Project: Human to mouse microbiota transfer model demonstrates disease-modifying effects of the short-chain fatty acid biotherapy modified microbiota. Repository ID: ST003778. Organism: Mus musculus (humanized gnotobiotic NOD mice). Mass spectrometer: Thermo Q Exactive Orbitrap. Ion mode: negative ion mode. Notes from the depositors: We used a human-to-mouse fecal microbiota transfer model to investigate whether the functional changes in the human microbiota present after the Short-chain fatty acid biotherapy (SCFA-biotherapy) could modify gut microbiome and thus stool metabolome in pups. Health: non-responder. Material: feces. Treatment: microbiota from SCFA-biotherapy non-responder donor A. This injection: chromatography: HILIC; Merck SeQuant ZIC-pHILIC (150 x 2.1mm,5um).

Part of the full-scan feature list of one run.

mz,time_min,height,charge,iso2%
227.067,8.13,7.2e5,-,-
217.091,8.13,6.1e5,-,-
171.066,8.13,4.1e5,-,-
117.019,8.13,3.5e5,-,-
375.156,8.13,3.5e5,-,-
206.013,8.14,2.5e6,-,-
111.020,8.14,2.2e6,-,-
167.046,8.14,6.6e5,-,-
222.125,8.14,5.6e5,-,-
245.013,8.14,5.0e5,-,-
225.060,8.14,4.5e5,-,-
180.030,8.14,3.8e5,-,-
100.040,8.14,2.9e5,-,-
323.096,8.14,2.3e5,-,-
237.124,8.16,7.1e5,-,-
386.146,8.16,3.7e5,-,-
191.048,8.16,3.6e5,-,-
341.147,8.16,3.0e5,-,-
96.970,8.16,2.9e5,-,-
231.098,8.16,2.2e5,-,-
359.098,8.17,1.4e6,-,-
199.072,8.17,1.1e6,-,-
298.571,8.17,4.1e5,-,-
227.093,8.17,3.7e5,-,-
279.088,8.17,2.9e5,-,-
227.104,8.17,2.6e5,-,-
303.088,8.17,2.6e5,-,-
311.125,8.19,2.3e6,1,-
301.092,8.19,1.5e6,-,-
174.077,8.19,1.1e6,-,-
258.063,8.19,5.8e5,-,-
114.068,8.19,5.7e5,-,-
149.072,8.19,3.0e5,-,-
406.199,8.19,2.8e5,-,-
242.067,8.20,2.2e6,-,-
202.072,8.20,1.9e6,-,-
214.072,8.20,1.8e6,-,-
248.093,8.20,4.5e5,-,-
211.097,8.20,2.9e5,-,-
239.092,8.20,2.9e5,-,-
